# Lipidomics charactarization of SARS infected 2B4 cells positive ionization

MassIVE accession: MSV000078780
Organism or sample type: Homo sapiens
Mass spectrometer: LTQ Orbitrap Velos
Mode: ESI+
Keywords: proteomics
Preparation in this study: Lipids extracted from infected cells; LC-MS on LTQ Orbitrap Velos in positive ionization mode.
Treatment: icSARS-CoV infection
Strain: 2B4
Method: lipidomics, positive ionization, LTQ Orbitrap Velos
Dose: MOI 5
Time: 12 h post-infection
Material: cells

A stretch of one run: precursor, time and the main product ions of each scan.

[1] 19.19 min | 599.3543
strong (>30%): 581.2548 582.2303
medium (5-30%): 313.2422 470.2600 543.2788 563.3234 590.6889
weak (<5%): 526.3163

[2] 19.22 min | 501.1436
strong (>30%): 431.3481 484.2006
medium (5-30%): 349.2386 445.2098 465.2843 483.5320
weak (<5%): 482.3593

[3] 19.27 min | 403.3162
strong (>30%): 315.1975 333.2177
medium (5-30%): 251.1202 303.2171 343.1957 347.1624 385.2490
weak (<5%): 321.2256

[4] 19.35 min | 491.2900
strong (>30%): 221.0963 435.2149 473.2751
medium (5-30%): 183.0293 193.1143 239.1223 417.2074 447.2920 455.3106
weak (<5%): 421.3075

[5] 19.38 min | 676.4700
strong (>30%): 184.0725
medium (5-30%): 119.0850 120.0885

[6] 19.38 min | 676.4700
strong (>30%): 546.3096 547.3198 602.4530 603.3604 641.4470 659.4391
medium (5-30%): 184.0120 564.2714 585.3806 658.5218

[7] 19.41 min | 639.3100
strong (>30%): 219.1732 526.1818 527.1842 582.2438 583.2467
medium (5-30%): 393.0841 394.0874 395.0895 583.3556 639.3150

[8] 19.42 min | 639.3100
strong (>30%): 582.3046 583.2157
medium (5-30%): 527.2656 581.3882

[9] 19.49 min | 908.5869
strong (>30%): 648.5585 872.5485 873.6298 890.7509 891.7026
medium (5-30%): 283.2029 723.6829 823.4932 848.5353 862.6120

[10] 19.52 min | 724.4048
strong (>30%): 361.2517 364.2215 706.5129 707.5007
medium (5-30%): 583.4809 637.3317 664.4622 668.3661 690.5688 694.3768

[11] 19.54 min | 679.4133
strong (>30%): 662.4707
medium (5-30%): 401.1747 619.4277 649.3295 661.4073
weak (<5%): 184.0689

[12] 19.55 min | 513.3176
strong (>30%): 209.0909 265.1636 341.1795 495.3852
medium (5-30%): 191.1124 415.2664 421.2458 457.2798 469.3068 496.3763

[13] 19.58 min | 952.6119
strong (>30%): 867.5768 900.0290 916.4967 917.7633 934.4868 935.6887
medium (5-30%): 826.5178 865.4491 868.6026 870.4003

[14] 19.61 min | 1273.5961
strong (>30%): 581.2428 637.3276
medium (5-30%): 525.2928

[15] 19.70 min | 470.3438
strong (>30%): 270.2554 452.3399
medium (5-30%): 288.1958 414.0784 453.2404
weak (<5%): 413.0598

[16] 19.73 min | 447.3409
strong (>30%): 347.2372 359.2226 429.3329
medium (5-30%): 360.2551 391.2266 401.1826 411.3529 417.3101 430.3061 431.0858

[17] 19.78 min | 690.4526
strong (>30%): 561.2558 617.2495
medium (5-30%): 505.3203 543.3077 599.3265 655.5058 672.4666 673.4431 681.5833
weak (<5%): 618.0515

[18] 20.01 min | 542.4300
strong (>30%): 195.0946 196.0939 281.1479 282.1453 283.1427 358.2044 359.2152 360.2029
medium (5-30%): 524.4669 525.3840

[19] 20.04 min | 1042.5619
strong (>30%): 493.2423 777.4146
medium (5-30%): 289.1526 573.3941 857.4668 1025.5869
weak (<5%): 737.3294 909.5223 927.5215

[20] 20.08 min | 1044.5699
strong (>30%): 494.2870 778.4359 779.4520 859.4852
medium (5-30%): 289.2166 290.1863 493.2809 495.3461 777.4597 1027.5941

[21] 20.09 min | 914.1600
strong (>30%): 538.1164 540.1365
medium (5-30%): 339.9871 342.0029 539.1301 556.0624 558.1429 897.0458

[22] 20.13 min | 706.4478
strong (>30%): 184.0065 577.2790 688.4104
medium (5-30%): 185.0045 521.2265 559.3847 565.5552 633.3853 671.1907 689.4229

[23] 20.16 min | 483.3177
strong (>30%): 383.2102 395.2160 447.3245 465.2716 483.3224
medium (5-30%): 381.2544 423.2632 427.2028 453.3102 466.2986

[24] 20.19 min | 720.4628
strong (>30%): 184.0203 702.4753 720.4662
medium (5-30%): 535.4570 579.5879 637.4201 655.5070 684.4346 685.4157 703.4979

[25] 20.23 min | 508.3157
strong (>30%): 104.1065 367.2818
medium (5-30%): 153.0897 184.0725 259.1680 260.1715
weak (<5%): 154.0931

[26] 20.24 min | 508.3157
strong (>30%): 367.2769 452.2386 491.2835
medium (5-30%): 436.3365 447.2672 451.2008 453.2182 473.3458 490.3317 508.3127

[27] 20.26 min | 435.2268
strong (>30%): 379.1202
medium (5-30%): 323.0865 361.1434 417.2120
weak (<5%): 305.0711 379.7386

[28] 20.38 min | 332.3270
strong (>30%): 332.3238
medium (5-30%): 122.0192 240.2407 284.2902 314.2679
weak (<5%): 91.1271 236.2253 270.2020 271.2189 276.1619

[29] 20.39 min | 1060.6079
strong (>30%): 549.3286 819.4498 833.4854
medium (5-30%): 251.1795 265.1862 535.2988 777.5056 1042.7141 1043.5867
weak (<5%): 611.4210

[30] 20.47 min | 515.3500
strong (>30%): 442.2529
medium (5-30%): 441.2709 497.4275 498.2873
weak (<5%): 444.3163 459.2595
